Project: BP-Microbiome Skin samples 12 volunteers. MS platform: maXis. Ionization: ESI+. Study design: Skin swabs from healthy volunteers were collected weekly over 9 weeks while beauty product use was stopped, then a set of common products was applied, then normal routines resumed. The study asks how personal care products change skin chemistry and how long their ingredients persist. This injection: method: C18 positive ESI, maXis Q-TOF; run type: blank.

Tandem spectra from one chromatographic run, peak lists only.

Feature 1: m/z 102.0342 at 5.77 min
- ABUNDANT (>50%): 88.0199,97.0283,99.5305
- LESS ABUNDANT (15-50%): 97.0137,97.1744

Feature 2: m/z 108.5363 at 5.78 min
- ABUNDANT (>50%): 98.5113
- LESS ABUNDANT (15-50%): 88.0182,89.5051,97.5157,98.0130,99.5125,99.5283,107.0098

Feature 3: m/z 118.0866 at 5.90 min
- ABUNDANT (>50%): 118.0860
- LOW ABUNDANCE (<15%): 117.0633,117.9662,118.1101

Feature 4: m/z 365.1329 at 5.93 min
- ABUNDANT (>50%): 365.1315
- LESS ABUNDANT (15-50%): 161.1729,233.0440,264.9614,278.9023,293.9533,294.8777,303.8546,322.8764,324.9408,335.8566,347.3045,348.3018,361.2719
- LOW ABUNDANCE (<15%): 132.9905,305.9930

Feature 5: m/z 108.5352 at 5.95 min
- ABUNDANT (>50%): 98.5119
- LESS ABUNDANT (15-50%): 86.5027,88.5204,97.5137,98.0110
- LOW ABUNDANCE (<15%): 98.7445

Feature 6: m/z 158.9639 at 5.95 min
- ABUNDANT (>50%): 82.9801,90.9774,142.0435

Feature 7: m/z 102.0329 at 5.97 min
- ABUNDANT (>50%): 79.0192,88.0209,96.9843,97.0234

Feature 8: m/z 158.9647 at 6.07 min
- ABUNDANT (>50%): 90.9800,100.9994,111.9791
- LESS ABUNDANT (15-50%): 141.9489

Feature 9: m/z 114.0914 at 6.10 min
- ABUNDANT (>50%): 113.1053,114.0889

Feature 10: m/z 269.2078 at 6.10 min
- ABUNDANT (>50%): 269.2069
- LESS ABUNDANT (15-50%): 140.9819,177.0492,206.9949,207.2066,232.9289,251.1921
- LOW ABUNDANCE (<15%): 209.1858

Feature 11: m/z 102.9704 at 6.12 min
- ABUNDANT (>50%): 97.0275
- LESS ABUNDANT (15-50%): 79.0176,88.0219

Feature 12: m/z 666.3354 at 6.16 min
- ABUNDANT (>50%): 660.3035
- LESS ABUNDANT (15-50%): 103.0759,155.0715,173.0856,173.1196,200.9452,204.1080,208.0978,213.0101,217.1099,220.9365,250.1160,261.1357,314.8722,388.8486,389.1819,401.9322,422.1758,433.2348,451.8983,466.2131,467.2224,477.2330,489.1740,515.1655,540.1743,545.2592,557.9397,567.8441,588.2711,638.3082,657.8099,658.3127,659.3164,660.7906,661.7944

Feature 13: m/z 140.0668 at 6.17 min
- ABUNDANT (>50%): 102.9723,103.9719,120.9822,132.8738,140.0707
- LESS ABUNDANT (15-50%): 121.0282

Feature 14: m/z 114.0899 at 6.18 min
- ABUNDANT (>50%): 114.0924
- LESS ABUNDANT (15-50%): 80.2149,92.4804
- LOW ABUNDANCE (<15%): 93.4925,96.6480

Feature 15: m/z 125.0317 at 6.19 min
- ABUNDANT (>50%): 87.9398,89.9383,101.0193,111.0407,125.0313

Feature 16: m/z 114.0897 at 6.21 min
- ABUNDANT (>50%): 114.0908
- LESS ABUNDANT (15-50%): 79.0529
- LOW ABUNDANCE (<15%): 94.2224,110.5072

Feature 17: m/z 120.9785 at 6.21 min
- ABUNDANT (>50%): 79.0175,84.9603,102.9689

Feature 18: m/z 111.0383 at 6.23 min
- ABUNDANT (>50%): 86.9999,88.0237,97.0099,97.0275,99.0114
- LESS ABUNDANT (15-50%): 96.0080
- LOW ABUNDANCE (<15%): 92.0850

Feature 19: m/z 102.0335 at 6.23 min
- ABUNDANT (>50%): 79.0175,88.0218,90.0005,97.0238

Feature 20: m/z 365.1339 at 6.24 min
- ABUNDANT (>50%): 365.1285
- LESS ABUNDANT (15-50%): 158.9633,184.8301,233.1169,266.9130,281.0544,322.9193,331.2204
- LOW ABUNDANCE (<15%): 345.2219

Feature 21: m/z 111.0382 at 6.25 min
- ABUNDANT (>50%): 74.9762,79.0193,88.0222,101.0093,106.0312,109.0284
- LESS ABUNDANT (15-50%): 84.0065,99.0134

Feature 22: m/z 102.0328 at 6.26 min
- ABUNDANT (>50%): 79.0185,88.0229
- LESS ABUNDANT (15-50%): 84.9585,89.0225,97.0255,100.0307

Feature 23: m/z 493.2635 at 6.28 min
- ABUNDANT (>50%): 493.2627
- LESS ABUNDANT (15-50%): 214.9171,218.9135,237.9032,238.9069,260.8482,312.8744,326.8999,329.8611,331.2128,349.1885,359.0193,365.1169,368.8756,393.1834,395.8605,428.8382,430.7958,433.9953
- LOW ABUNDANCE (<15%): 232.9588,250.8768,271.0958,337.6620,374.8751,376.9139,408.8394,475.2260,475.4427

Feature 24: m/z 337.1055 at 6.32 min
- ABUNDANT (>50%): 101.0614,111.0827,141.0834,176.8774,244.9894,281.1012
- LESS ABUNDANT (15-50%): 200.9478,320.1853,322.3125,323.3769
- LOW ABUNDANCE (<15%): 109.0388,123.1521

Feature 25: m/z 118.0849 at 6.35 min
- ABUNDANT (>50%): 118.0865
- LESS ABUNDANT (15-50%): 107.9332

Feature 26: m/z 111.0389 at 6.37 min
- ABUNDANT (>50%): 86.9119,87.0028,88.0219,91.0275,94.0296,96.0071,97.0237,99.0154,100.0308,106.0120,106.0333,109.0202
- LOW ABUNDANCE (<15%): 90.0062

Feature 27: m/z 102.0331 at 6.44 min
- ABUNDANT (>50%): 97.0256
- LESS ABUNDANT (15-50%): 79.0197,88.0265,100.0327
- LOW ABUNDANCE (<15%): 74.9779,100.1302

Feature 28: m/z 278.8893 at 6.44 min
- ABUNDANT (>50%): 123.1167,149.0222,179.1476,201.0407,219.0932,278.8923
- LESS ABUNDANT (15-50%): 218.1028,220.0182,220.9362,224.1032,234.1318

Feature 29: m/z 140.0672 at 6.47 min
- ABUNDANT (>50%): 82.0232,84.9603,112.0843,120.9803
- LESS ABUNDANT (15-50%): 104.0083

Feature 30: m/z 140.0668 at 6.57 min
- ABUNDANT (>50%): 140.0684
- LESS ABUNDANT (15-50%): 102.9666,120.9831
- LOW ABUNDANCE (<15%): 82.0215,135.0550

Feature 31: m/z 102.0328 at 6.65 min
- ABUNDANT (>50%): 88.0236
- LESS ABUNDANT (15-50%): 89.7046

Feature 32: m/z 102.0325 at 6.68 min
- ABUNDANT (>50%): 88.0228,97.0283
- LESS ABUNDANT (15-50%): 79.0105,89.0281

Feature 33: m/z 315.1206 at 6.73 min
- ABUNDANT (>50%): 149.0572,265.2756
- LESS ABUNDANT (15-50%): 194.9820,200.0274,203.0499,265.1591,281.2446

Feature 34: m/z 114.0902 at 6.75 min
- ABUNDANT (>50%): 114.0920
- LESS ABUNDANT (15-50%): 82.5372

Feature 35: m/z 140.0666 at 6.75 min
- ABUNDANT (>50%): 84.9614,95.0851,140.0676
- LESS ABUNDANT (15-50%): 80.9483,102.9648,120.9827

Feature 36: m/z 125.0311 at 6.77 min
- ABUNDANT (>50%): 89.9383

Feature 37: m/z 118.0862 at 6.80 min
- ABUNDANT (>50%): 118.0858
- LOW ABUNDANCE (<15%): 100.7499

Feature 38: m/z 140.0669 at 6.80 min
- ABUNDANT (>50%): 140.0692
- LESS ABUNDANT (15-50%): 81.0665,84.9567,102.9665,131.8788

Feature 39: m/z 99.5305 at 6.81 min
- ABUNDANT (>50%): 79.0176,88.0253
- LESS ABUNDANT (15-50%): 80.2612,97.0315,97.4059,99.5324

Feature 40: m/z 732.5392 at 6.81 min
- ABUNDANT (>50%): 461.8507,732.5343
- LESS ABUNDANT (15-50%): 89.0563,90.9782,133.0823,177.1154,194.9320,242.8720,307.8599,349.1967,353.2202,354.8848,360.9662,361.0228,368.8992,375.9542,380.2138,397.7699,422.8619,520.7161,527.1730,528.1822,531.7426,532.0269,534.8597,539.0701,647.6937,662.0035,671.6594,702.7109,715.5162,731.0148
- LOW ABUNDANCE (<15%): 216.9272,301.7205,461.8875,486.6706
